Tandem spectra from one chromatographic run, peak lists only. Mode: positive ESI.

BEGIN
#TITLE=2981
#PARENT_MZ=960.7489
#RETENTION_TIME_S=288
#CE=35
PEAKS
101.8663(31%)
112.9511(34%)
119.0850(50%)
121.1008(61%)
144.0530(43%)
173.1313(47%)
221.8935(53%)
237.0092(63%)
258.1113(49%)
336.9184(61%)
594.4766(57%)
615.4902(63%)
704.4828(83%)
805.4770(58%)
818.9969(61%)
871.6779(60%)
889.6922(81%)
907.6978(100%)
END

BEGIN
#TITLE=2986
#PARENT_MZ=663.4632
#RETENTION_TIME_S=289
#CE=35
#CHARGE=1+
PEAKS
123.0335(1%)
152.0165(1%)
184.0726(1%)
241.7837(1%)
283.1251(1%)
327.0784(3%)
383.1423(5%)
384.9186(1%)
439.2042(5%)
495.2675(9%)
551.3299(5%)
581.3344(1%)
607.3937(6%)
608.8386(1%)
663.4671(100%)
END

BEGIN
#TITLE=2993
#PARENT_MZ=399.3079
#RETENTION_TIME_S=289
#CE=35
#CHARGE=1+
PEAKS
71.0854(2%)
82.0776(2%)
92.9438(2%)
93.8919(2%)
218.0501(2%)
268.0673(2%)
318.8455(2%)
399.3078(100%)
END

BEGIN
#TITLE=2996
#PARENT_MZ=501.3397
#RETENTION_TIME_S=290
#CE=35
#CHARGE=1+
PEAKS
74.9271(3%)
90.0334(3%)
113.0376(3%)
215.2088(3%)
248.2310(3%)
265.1552(3%)
319.1359(3%)
446.3474(3%)
479.9873(3%)
501.3393(100%)
END

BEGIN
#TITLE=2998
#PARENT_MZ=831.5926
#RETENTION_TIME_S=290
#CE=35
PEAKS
90.9987(4%)
184.0727(6%)
215.1883(5%)
365.1471(7%)
412.0644(6%)
600.4981(7%)
758.1320(6%)
813.5852(7%)
831.5927(100%)
END

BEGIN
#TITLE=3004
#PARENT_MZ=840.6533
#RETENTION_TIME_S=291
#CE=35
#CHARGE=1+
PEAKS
95.0855(41%)
109.1009(76%)
125.0955(37%)
227.1273(100%)
227.2002(66%)
277.2156(50%)
445.9773(36%)
467.3698(35%)
483.3676(72%)
495.4053(35%)
507.3654(41%)
509.3835(69%)
521.3467(85%)
523.3588(59%)
617.5092(42%)
620.4203(38%)
808.6502(43%)
840.6562(69%)
END

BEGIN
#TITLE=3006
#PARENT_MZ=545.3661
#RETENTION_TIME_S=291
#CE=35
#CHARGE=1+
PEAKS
124.0401(5%)
219.8270(5%)
221.1846(6%)
400.7057(6%)
459.8373(6%)
514.5446(6%)
545.3644(100%)
END

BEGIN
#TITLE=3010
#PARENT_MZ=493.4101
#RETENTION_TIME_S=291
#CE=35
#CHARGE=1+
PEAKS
89.0594(100%)
109.1006(38%)
133.0856(44%)
165.7986(33%)
303.7522(36%)
328.8623(36%)
448.3507(64%)
END

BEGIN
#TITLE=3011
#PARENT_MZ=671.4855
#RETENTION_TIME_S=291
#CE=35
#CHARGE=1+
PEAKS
118.0700(3%)
211.0579(2%)
287.1610(4%)
307.1512(3%)
333.2039(7%)
418.2690(8%)
431.2729(3%)
501.3556(5%)
502.3641(7%)
519.7424(2%)
531.3663(20%)
544.4111(8%)
583.3970(7%)
585.4130(14%)
618.5208(4%)
625.4443(30%)
653.4762(43%)
671.4856(100%)
END

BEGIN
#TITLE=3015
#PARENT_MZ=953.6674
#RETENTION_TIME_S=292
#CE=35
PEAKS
95.0854(2%)
109.1010(3%)
123.9423(2%)
129.0703(4%)
133.0856(5%)
135.1161(3%)
178.8639(3%)
326.0038(4%)
415.3081(4%)
463.9484(5%)
606.4781(5%)
781.9241(5%)
865.5756(5%)
953.6705(100%)
END

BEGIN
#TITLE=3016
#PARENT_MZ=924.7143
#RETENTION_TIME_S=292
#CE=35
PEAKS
97.1009(34%)
105.8495(31%)
110.0435(31%)
127.1017(41%)
133.0856(100%)
171.1158(50%)
206.1305(45%)
234.1531(50%)
308.7993(57%)
319.2516(63%)
622.9684(66%)
END

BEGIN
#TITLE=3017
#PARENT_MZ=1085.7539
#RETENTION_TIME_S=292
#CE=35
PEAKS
104.9460(4%)
106.8443(3%)
110.8852(4%)
111.9712(4%)
125.1355(4%)
129.0483(4%)
141.0300(4%)
167.1380(5%)
216.1642(5%)
265.0098(6%)
315.1166(5%)
324.1560(6%)
580.0660(7%)
777.1858(7%)
1045.0721(6%)
1085.7516(100%)
END

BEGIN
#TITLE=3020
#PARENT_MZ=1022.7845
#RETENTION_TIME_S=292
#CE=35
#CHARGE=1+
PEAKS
105.0697(56%)
108.8501(49%)
109.1012(65%)
112.8576(66%)
124.0326(56%)
124.8659(58%)
149.1322(95%)
219.0681(77%)
238.0873(79%)
242.1072(81%)
267.3252(97%)
277.1731(81%)
427.0650(84%)
446.2292(100%)
674.2193(98%)
795.8441(91%)
END

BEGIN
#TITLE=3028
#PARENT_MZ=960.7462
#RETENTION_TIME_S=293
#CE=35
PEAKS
103.9611(48%)
107.0619(58%)
118.0178(58%)
135.1170(100%)
289.1571(97%)
289.7183(91%)
304.1078(90%)
312.0620(83%)
417.8181(91%)
470.3401(87%)
483.4787(90%)
490.2463(100%)
506.7344(89%)
551.9797(84%)
717.9889(91%)
END

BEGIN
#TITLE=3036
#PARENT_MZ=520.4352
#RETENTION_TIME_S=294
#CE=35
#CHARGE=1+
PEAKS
89.0595(100%)
104.0655(30%)
133.0855(87%)
219.8621(28%)
503.3043(30%)
END

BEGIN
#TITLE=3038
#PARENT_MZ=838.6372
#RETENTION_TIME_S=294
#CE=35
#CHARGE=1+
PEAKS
97.1010(43%)
109.1008(62%)
112.8998(42%)
113.0894(40%)
121.0948(55%)
127.9482(49%)
175.1570(62%)
227.1275(78%)
227.2002(70%)
257.7267(68%)
277.2169(100%)
356.0386(66%)
448.9543(71%)
499.4160(84%)
505.3482(98%)
509.3855(70%)
521.3494(95%)
END

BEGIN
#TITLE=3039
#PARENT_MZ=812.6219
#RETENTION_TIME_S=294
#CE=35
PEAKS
87.0439(29%)
93.8756(29%)
95.0851(27%)
97.1010(33%)
171.1014(46%)
184.0726(60%)
193.1174(53%)
222.1590(52%)
227.1269(86%)
357.4160(52%)
374.6748(50%)
396.9821(58%)
467.3710(60%)
483.3688(94%)
521.3451(80%)
589.4811(96%)
677.5021(65%)
777.5863(100%)
END

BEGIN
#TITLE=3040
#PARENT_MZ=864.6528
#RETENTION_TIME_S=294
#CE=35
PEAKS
95.0853(29%)
131.9678(27%)
133.0858(100%)
163.7947(36%)
224.8220(46%)
293.2098(68%)
394.8706(49%)
776.2472(49%)
801.5862(64%)
END

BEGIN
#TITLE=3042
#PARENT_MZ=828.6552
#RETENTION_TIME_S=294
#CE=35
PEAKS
88.1134(9%)
94.1035(11%)
94.8713(11%)
106.0251(13%)
118.8736(17%)
124.0701(15%)
136.0214(15%)
155.8068(16%)
184.0730(100%)
184.9057(17%)
282.0399(22%)
755.1060(22%)
793.7337(24%)
END

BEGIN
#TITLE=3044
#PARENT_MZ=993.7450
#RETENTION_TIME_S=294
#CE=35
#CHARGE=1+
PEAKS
102.0552(43%)
104.1434(47%)
105.0694(59%)
109.1008(91%)
121.1009(85%)
124.0700(61%)
135.1166(74%)
145.1006(88%)
147.1173(72%)
317.2476(95%)
596.6150(100%)
603.4531(93%)
END

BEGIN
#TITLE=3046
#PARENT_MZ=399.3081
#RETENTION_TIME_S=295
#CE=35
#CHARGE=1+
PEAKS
160.1730(9%)
318.3120(10%)
399.3083(100%)
END

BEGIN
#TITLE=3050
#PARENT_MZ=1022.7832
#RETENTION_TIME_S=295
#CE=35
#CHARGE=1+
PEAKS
106.8676(57%)
118.0412(53%)
120.9739(51%)
126.8556(54%)
224.2080(73%)
256.9529(71%)
463.8954(85%)
507.7105(86%)
689.8077(91%)
715.4337(100%)
783.5354(98%)
786.9084(91%)
867.3009(96%)
1013.4744(91%)
END

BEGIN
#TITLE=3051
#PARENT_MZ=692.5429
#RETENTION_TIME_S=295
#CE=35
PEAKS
83.0458(12%)
116.0586(11%)
123.9460(9%)
173.0050(12%)
184.0731(100%)
185.0768(13%)
200.8372(11%)
218.8609(10%)
309.2866(10%)
363.7117(10%)
490.0716(11%)
643.4464(11%)
END

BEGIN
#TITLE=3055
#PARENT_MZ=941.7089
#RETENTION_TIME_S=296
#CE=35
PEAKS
104.9227(56%)
109.9242(48%)
198.1271(83%)
246.0600(81%)
316.9651(100%)
329.8058(87%)
339.9407(84%)
937.1661(94%)
END

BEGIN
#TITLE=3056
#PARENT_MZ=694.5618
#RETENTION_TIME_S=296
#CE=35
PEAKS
93.0698(66%)
98.0495(59%)
146.9944(65%)
339.2906(100%)
465.8933(77%)
617.7582(75%)
631.4969(98%)
END

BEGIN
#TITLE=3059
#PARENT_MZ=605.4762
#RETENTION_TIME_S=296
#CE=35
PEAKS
79.0543(31%)
90.9092(33%)
165.1074(39%)
184.0735(44%)
186.8565(39%)
208.7546(32%)
225.9339(31%)
277.2156(41%)
452.1584(32%)
586.0768(31%)
587.4668(100%)
605.4743(57%)
END

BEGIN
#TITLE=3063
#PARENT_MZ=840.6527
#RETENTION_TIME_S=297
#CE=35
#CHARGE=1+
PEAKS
95.0852(73%)
125.0957(42%)
141.1606(44%)
148.0297(50%)
148.8951(39%)
155.1957(44%)
171.1569(52%)
176.8821(55%)
216.1313(55%)
227.1999(100%)
277.2159(58%)
296.8334(56%)
355.3662(55%)
436.2596(50%)
447.9664(69%)
457.4115(62%)
509.7594(57%)
569.3839(68%)
END

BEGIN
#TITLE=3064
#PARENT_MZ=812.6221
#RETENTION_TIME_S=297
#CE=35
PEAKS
95.0853(48%)
108.9444(31%)
118.9239(27%)
121.0831(29%)
137.0587(38%)
180.0050(47%)
183.0780(47%)
184.0736(50%)
227.1279(100%)
238.9377(42%)
277.2159(56%)
287.1371(46%)
483.3673(73%)
489.4074(62%)
598.4872(53%)
END

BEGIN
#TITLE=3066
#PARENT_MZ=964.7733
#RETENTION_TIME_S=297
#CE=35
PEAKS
102.9789(39%)
114.9192(48%)
118.8506(47%)
131.1421(51%)
133.0857(100%)
196.9770(58%)
220.2687(54%)
245.9748(59%)
352.8507(70%)
372.3380(73%)
373.8038(73%)
788.2465(70%)
END

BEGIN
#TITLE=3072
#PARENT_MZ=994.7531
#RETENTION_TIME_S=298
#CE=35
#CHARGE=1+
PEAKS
106.8658(55%)
107.0854(66%)
109.1009(99%)
119.0855(85%)
135.1163(84%)
141.0381(67%)
155.1063(94%)
173.1182(76%)
183.9415(82%)
191.1720(89%)
343.2277(93%)
565.8298(100%)
607.9270(96%)
END

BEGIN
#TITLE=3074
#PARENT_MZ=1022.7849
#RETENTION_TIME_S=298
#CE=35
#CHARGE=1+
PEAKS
242.7458(86%)
245.9691(88%)
281.8897(86%)
470.3437(100%)
516.6131(86%)
522.1996(89%)
END

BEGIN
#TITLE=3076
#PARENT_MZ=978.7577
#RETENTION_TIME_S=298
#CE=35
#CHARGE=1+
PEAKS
121.1011(61%)
225.7860(58%)
233.8263(63%)
254.2151(68%)
280.9596(63%)
309.8124(71%)
309.8348(91%)
343.2378(63%)
364.8546(69%)
367.8203(69%)
485.0904(73%)
555.1785(77%)
563.1367(95%)
566.2668(71%)
615.6547(75%)
629.6968(67%)
631.4922(100%)
796.6280(79%)
END

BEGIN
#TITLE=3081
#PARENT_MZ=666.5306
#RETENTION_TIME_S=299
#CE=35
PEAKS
79.0541(32%)
87.0438(44%)
89.0595(100%)
95.0852(42%)
109.1011(40%)
112.0215(28%)
119.0852(31%)
121.1006(32%)
133.0855(92%)
161.1322(29%)
177.1118(35%)
223.1387(28%)
253.1430(38%)
275.2002(35%)
293.2113(32%)
339.2894(71%)
536.6937(28%)
631.4913(59%)
END

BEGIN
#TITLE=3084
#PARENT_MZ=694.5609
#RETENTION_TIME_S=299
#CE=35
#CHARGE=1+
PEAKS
339.2887(100%)
349.6551(54%)
417.7615(57%)
433.3528(53%)
513.5745(59%)
674.4330(63%)
END

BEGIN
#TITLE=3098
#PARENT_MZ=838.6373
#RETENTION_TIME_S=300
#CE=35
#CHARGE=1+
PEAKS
93.0696(30%)
95.0851(34%)
121.1006(43%)
121.9715(38%)
125.0957(33%)
192.1847(46%)
212.1452(44%)
227.1279(81%)
269.2944(45%)
277.2159(87%)
351.2573(52%)
361.1149(60%)
509.3825(100%)
521.3460(74%)
677.1246(58%)
697.7504(48%)
789.5799(56%)
803.5945(71%)
END

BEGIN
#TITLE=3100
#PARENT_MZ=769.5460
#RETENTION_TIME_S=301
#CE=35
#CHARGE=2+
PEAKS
131.0700(13%)
133.0856(100%)
173.4547(24%)
173.4642(71%)
175.0962(12%)
177.1119(52%)
199.1247(16%)
221.1381(19%)
341.3416(15%)
385.3683(13%)
507.4026(9%)
635.3956(10%)
769.5476(40%)
1004.6168(11%)
1203.3907(9%)
1212.8799(10%)
1257.9036(11%)
1300.9230(12%)
END

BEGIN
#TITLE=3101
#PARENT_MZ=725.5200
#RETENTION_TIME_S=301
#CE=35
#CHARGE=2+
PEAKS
133.0856(82%)
134.0890(10%)
173.4623(100%)
177.1119(50%)
178.1144(8%)
199.1256(11%)
212.4888(7%)
221.1381(18%)
280.5157(8%)
341.3414(9%)
405.6109(9%)
601.0738(8%)
718.0091(13%)
1005.6296(11%)
1169.8458(9%)
1186.9332(9%)
1213.8668(11%)
1257.9077(9%)
END

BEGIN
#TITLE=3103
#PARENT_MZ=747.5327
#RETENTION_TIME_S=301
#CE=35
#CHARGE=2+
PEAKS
133.0856(45%)
169.7147(8%)
173.4579(100%)
173.4673(24%)
177.1117(18%)
181.8406(7%)
195.6878(7%)
256.6641(7%)
263.8878(7%)
280.3417(8%)
312.6183(7%)
416.8162(8%)
424.4224(10%)
491.9113(9%)
731.5413(11%)
749.5502(12%)
892.5985(9%)
1155.4784(8%)
END

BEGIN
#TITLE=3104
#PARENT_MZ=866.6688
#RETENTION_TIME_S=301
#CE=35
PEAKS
99.8757(42%)
101.9851(42%)
124.8940(58%)
133.0857(100%)
145.0269(49%)
214.0371(76%)
292.1516(63%)
330.1198(80%)
396.7439(69%)
527.1202(78%)
574.8168(72%)
END

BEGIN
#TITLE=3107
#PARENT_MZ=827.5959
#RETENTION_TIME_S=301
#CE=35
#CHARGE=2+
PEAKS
159.6268(6%)
172.0738(6%)
173.4554(46%)
173.4648(71%)
184.0731(43%)
196.7528(10%)
197.7716(6%)
202.8868(7%)
212.7800(6%)
263.2371(7%)
272.5673(7%)
274.4337(7%)
296.9047(8%)
827.5973(100%)
1085.1851(12%)
1650.6437(10%)
END

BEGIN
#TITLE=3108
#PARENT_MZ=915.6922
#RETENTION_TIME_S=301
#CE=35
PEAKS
120.1101(38%)
123.9751(36%)
311.0112(56%)
470.0355(60%)
707.9959(63%)
837.6594(62%)
873.7094(61%)
915.6852(100%)
END

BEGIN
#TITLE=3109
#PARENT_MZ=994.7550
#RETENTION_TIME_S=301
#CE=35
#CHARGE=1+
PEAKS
105.0698(45%)
107.0852(69%)
116.0898(52%)
119.0854(65%)
152.0249(57%)
164.0184(71%)
170.0465(61%)
205.8876(67%)
293.2110(100%)
358.1653(73%)
415.3357(71%)
814.2909(85%)
864.7130(72%)
END

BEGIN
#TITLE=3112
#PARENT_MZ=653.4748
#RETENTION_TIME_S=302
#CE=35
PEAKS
89.0595(2%)
119.0388(1%)
120.9078(2%)
221.9501(2%)
251.9035(2%)
281.7427(2%)
317.2083(9%)
344.0458(2%)
367.6650(2%)
373.2354(2%)
560.3148(2%)
582.7384(2%)
653.4747(100%)
END

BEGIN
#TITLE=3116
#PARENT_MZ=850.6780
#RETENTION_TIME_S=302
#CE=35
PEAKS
89.0592(50%)
95.0851(44%)
155.9480(84%)
198.9057(72%)
264.8358(80%)
330.9514(90%)
485.7684(89%)
549.2931(100%)
785.5349(89%)
END

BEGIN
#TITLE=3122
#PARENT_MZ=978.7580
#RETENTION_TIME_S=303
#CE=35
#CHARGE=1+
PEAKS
115.8462(29%)
124.0722(24%)
124.0794(27%)
128.1666(30%)
128.8927(30%)
138.1387(34%)
185.8222(41%)
238.9544(43%)
293.2103(100%)
324.2066(42%)
488.3763(39%)
539.2670(45%)
631.4927(50%)
709.8865(48%)
898.5705(51%)
END

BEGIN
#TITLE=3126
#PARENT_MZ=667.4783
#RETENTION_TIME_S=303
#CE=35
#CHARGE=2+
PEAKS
133.0857(28%)
142.0787(12%)
143.2693(12%)
153.3630(14%)
173.4547(27%)
173.4637(100%)
177.1122(22%)
221.1383(13%)
240.9827(14%)
245.1343(14%)
303.0368(18%)
316.9672(16%)
337.2737(22%)
498.2120(17%)
505.3861(21%)
617.5131(41%)
724.2176(16%)
END

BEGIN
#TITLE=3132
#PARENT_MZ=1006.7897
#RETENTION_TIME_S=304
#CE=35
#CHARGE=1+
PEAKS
107.0848(62%)
108.0100(60%)
116.0400(73%)
121.0107(78%)
124.0134(67%)
129.8401(84%)
184.0474(81%)
381.3704(91%)
408.3719(100%)
487.7532(100%)
END

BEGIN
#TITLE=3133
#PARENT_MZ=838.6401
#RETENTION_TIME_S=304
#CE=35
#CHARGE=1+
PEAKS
103.1063(40%)
157.0091(54%)
191.9677(55%)
227.1276(100%)
231.0728(56%)
247.2318(73%)
269.0313(65%)
298.9866(61%)
391.3194(66%)
427.7417(67%)
521.3458(95%)
521.7507(60%)
547.3643(71%)
609.9305(67%)
618.4991(59%)
658.3542(67%)
810.1003(65%)
826.2421(63%)
END

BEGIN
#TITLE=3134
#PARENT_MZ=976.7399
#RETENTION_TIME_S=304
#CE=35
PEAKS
97.1010(25%)
101.0836(28%)
105.0694(32%)
124.0581(40%)
134.1466(43%)
139.1536(38%)
169.1629(39%)
218.8101(54%)
352.1302(52%)
356.9490(45%)
415.8208(53%)
543.3046(54%)
602.7555(61%)
628.5004(57%)
649.7778(57%)
694.7053(61%)
976.7369(100%)
END

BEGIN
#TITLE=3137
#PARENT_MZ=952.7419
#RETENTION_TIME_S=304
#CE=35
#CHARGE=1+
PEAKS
95.0854(38%)
106.0926(35%)
107.0854(33%)
133.0855(44%)
135.1164(50%)
155.1059(49%)
159.9321(47%)
266.9915(46%)
277.2159(62%)
293.2112(100%)
350.7175(50%)
363.9424(53%)
369.8175(53%)
486.9830(54%)
561.3808(65%)
589.4850(74%)
605.4737(89%)
731.2576(54%)
END

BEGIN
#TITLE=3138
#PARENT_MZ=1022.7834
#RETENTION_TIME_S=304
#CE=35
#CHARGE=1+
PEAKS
112.9775(55%)
115.8775(61%)
174.8077(72%)
192.8622(76%)
265.8384(81%)
498.7122(83%)
597.4850(96%)
623.4395(99%)
674.0176(99%)
681.3890(100%)
END

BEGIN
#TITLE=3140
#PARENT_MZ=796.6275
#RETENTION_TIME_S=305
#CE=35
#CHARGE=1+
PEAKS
89.0595(28%)
109.1008(30%)
166.1709(26%)
179.1139(27%)
227.2002(100%)
276.1100(29%)
277.2157(50%)
332.1150(31%)
358.1334(31%)
383.9903(28%)
467.3722(58%)
504.8317(30%)
710.8454(28%)
743.4430(31%)
END

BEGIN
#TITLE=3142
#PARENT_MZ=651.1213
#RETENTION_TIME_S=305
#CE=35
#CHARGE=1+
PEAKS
133.0851(36%)
134.9850(28%)
196.9772(30%)
230.2027(26%)
240.0538(32%)
252.7399(27%)
261.0027(26%)
317.2085(100%)
353.2104(27%)
373.2349(39%)
473.5283(32%)
END

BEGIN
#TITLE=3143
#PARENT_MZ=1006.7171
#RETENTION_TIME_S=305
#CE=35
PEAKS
107.0856(42%)
107.9329(43%)
107.9824(42%)
114.9369(46%)
132.9581(46%)
134.8770(45%)
135.1173(47%)
139.0964(50%)
293.2111(100%)
807.9830(71%)
END

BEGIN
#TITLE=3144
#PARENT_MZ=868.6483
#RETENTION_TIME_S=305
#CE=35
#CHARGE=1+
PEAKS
115.0333(47%)
119.9689(49%)
148.8258(54%)
167.8690(59%)
170.1034(65%)
191.9566(71%)
336.3118(71%)
374.0209(74%)
376.8059(73%)
569.5994(71%)
684.1346(100%)
END

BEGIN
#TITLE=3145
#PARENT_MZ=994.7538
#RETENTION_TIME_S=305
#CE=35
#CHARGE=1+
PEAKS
107.0854(34%)
109.1009(46%)
111.8751(32%)
117.0702(35%)
119.0850(46%)
121.1006(34%)
133.1721(37%)
142.9632(36%)
163.1112(54%)
168.1283(39%)
196.2202(50%)
293.2114(88%)
430.2618(52%)
457.8251(54%)
467.2939(61%)
640.7421(59%)
698.5851(56%)
777.5982(100%)
END

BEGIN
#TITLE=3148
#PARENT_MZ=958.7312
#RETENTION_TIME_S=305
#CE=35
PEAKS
103.1139(40%)
350.4121(70%)
353.1569(60%)
369.3134(63%)
640.7142(99%)
690.2786(100%)
728.7106(81%)
812.4822(84%)
END

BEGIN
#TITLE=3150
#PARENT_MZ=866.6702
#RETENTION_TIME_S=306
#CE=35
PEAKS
92.0831(31%)
107.0851(33%)
115.8843(33%)
123.9090(43%)
133.0855(100%)
135.9856(34%)
154.8821(45%)
166.1815(45%)
179.9990(40%)
747.0995(62%)
END

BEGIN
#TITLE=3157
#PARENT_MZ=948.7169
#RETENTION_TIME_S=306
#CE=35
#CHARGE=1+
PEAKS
99.0804(37%)
110.8637(44%)
211.2538(58%)
293.2098(100%)
560.9935(69%)
674.6444(69%)
END

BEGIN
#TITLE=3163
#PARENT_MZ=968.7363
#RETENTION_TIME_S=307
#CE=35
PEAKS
101.8834(51%)
109.1011(53%)
133.0858(66%)
139.1093(65%)
171.1514(84%)
184.2352(68%)
194.2260(68%)
199.1484(73%)
294.2334(93%)
314.7666(75%)
331.7668(92%)
353.9593(84%)
544.7410(97%)
643.5732(100%)
685.9388(94%)
END

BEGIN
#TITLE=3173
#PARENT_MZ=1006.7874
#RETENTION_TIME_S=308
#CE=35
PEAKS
118.8813(56%)
121.9434(64%)
127.9236(78%)
134.8687(59%)
141.9454(69%)
160.1927(76%)
170.9423(78%)
192.0523(73%)
280.7573(80%)
315.0662(86%)
381.3622(96%)
509.8321(100%)
919.3719(99%)
964.9985(96%)
END

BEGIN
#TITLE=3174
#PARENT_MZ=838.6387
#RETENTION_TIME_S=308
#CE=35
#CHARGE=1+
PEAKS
93.0696(33%)
95.0853(52%)
109.1011(47%)
113.0910(37%)
117.0909(44%)
168.1822(50%)
173.9614(47%)
252.8955(55%)
254.0743(48%)
256.3152(53%)
264.0811(53%)
277.2163(100%)
490.5913(60%)
493.3909(83%)
732.2218(63%)
END

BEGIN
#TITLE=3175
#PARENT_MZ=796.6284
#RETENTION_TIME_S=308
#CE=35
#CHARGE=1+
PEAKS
103.9052(15%)
104.9039(16%)
106.8469(16%)
108.1242(18%)
109.1010(19%)
144.9301(23%)
165.8303(22%)
175.1376(25%)
227.2002(71%)
277.2196(27%)
320.7372(29%)
439.3424(46%)
463.9185(28%)
467.3724(59%)
505.3524(100%)
533.6461(28%)
589.4805(54%)
635.2452(34%)
END

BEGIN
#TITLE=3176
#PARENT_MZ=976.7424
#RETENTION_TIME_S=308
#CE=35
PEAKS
121.1006(63%)
122.0153(33%)
124.0434(37%)
138.1817(36%)
138.9900(41%)
188.9051(41%)
256.7141(59%)
257.7867(45%)
277.2160(100%)
293.2109(89%)
365.2560(48%)
613.4789(76%)
631.1409(53%)
END

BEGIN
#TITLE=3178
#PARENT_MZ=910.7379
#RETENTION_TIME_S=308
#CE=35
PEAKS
98.9257(40%)
110.9535(54%)
133.0856(57%)
147.0333(75%)
154.0152(66%)
182.0924(75%)
187.8753(72%)
193.0966(73%)
313.8999(100%)
323.7428(82%)
606.8235(84%)
632.2476(81%)
700.9059(87%)
769.5530(84%)
END

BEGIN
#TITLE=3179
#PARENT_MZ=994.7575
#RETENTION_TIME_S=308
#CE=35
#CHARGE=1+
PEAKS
109.1009(95%)
116.0730(46%)
119.0853(67%)
133.0904(51%)
133.1009(69%)
155.9027(67%)
176.0578(69%)
275.1998(70%)
281.7168(61%)
293.2108(96%)
356.2191(76%)
390.7221(69%)
403.7267(100%)
455.4832(75%)
482.6742(74%)
556.7176(78%)
585.1115(71%)
969.8958(74%)
END

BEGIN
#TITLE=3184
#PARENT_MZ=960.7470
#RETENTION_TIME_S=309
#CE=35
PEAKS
104.9101(55%)
111.8967(52%)
136.9025(67%)
180.0504(81%)
336.3387(74%)
392.4577(86%)
484.5024(100%)
767.5748(91%)
END

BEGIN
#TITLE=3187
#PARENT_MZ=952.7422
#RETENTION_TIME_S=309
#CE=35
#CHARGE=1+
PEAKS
117.0194(31%)
133.1012(39%)
144.8781(36%)
185.1321(46%)
242.0769(39%)
257.9253(46%)
293.2104(100%)
372.1870(48%)
517.9606(57%)
521.3463(55%)
592.8755(45%)
605.4752(64%)
934.0766(52%)
END

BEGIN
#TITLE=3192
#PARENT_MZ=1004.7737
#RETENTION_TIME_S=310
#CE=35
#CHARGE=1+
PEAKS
179.1423(94%)
277.2160(94%)
400.8407(78%)
613.4854(100%)
1004.7676(82%)
END

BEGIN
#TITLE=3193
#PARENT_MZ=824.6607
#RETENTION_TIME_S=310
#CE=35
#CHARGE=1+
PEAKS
88.9991(37%)
104.0141(47%)
115.9165(58%)
183.9601(62%)
302.8560(88%)
431.9720(83%)
589.4810(97%)
824.6603(100%)
END

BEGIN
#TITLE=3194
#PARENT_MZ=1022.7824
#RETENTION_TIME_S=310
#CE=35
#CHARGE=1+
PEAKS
103.0350(71%)
136.1161(82%)
168.9538(77%)
351.2291(96%)
406.1044(100%)
590.8822(100%)
616.7210(90%)
END

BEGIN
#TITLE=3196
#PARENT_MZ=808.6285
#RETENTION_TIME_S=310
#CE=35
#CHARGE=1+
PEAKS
95.0853(58%)
121.9690(66%)
128.0080(72%)
228.9764(91%)
260.2368(86%)
433.0293(84%)
451.3503(100%)
592.1310(96%)
681.9177(97%)
END

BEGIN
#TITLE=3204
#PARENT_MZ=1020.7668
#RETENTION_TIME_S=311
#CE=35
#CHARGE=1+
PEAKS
102.8807(36%)
115.8445(39%)
176.0388(54%)
234.9637(69%)
641.1989(77%)
1020.7574(100%)
END

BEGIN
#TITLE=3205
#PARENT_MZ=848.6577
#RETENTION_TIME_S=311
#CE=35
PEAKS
89.0595(100%)
93.8611(34%)
96.0838(30%)
101.9049(30%)
133.0857(85%)
144.0372(39%)
145.0093(44%)
177.1121(53%)
219.8549(51%)
224.1290(58%)
226.0340(52%)
241.2154(63%)
771.8855(65%)
END

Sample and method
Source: Homo sapiens
Instrument: Obitrap ID-X Tribrid
This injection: material: tibial bone; method: reversed-phase C18, positive ESI, lipidomics; time: 2-10 days (fresh, pre-placement); decomposition stage: Fresh; clinical group: deceased body donor
Study: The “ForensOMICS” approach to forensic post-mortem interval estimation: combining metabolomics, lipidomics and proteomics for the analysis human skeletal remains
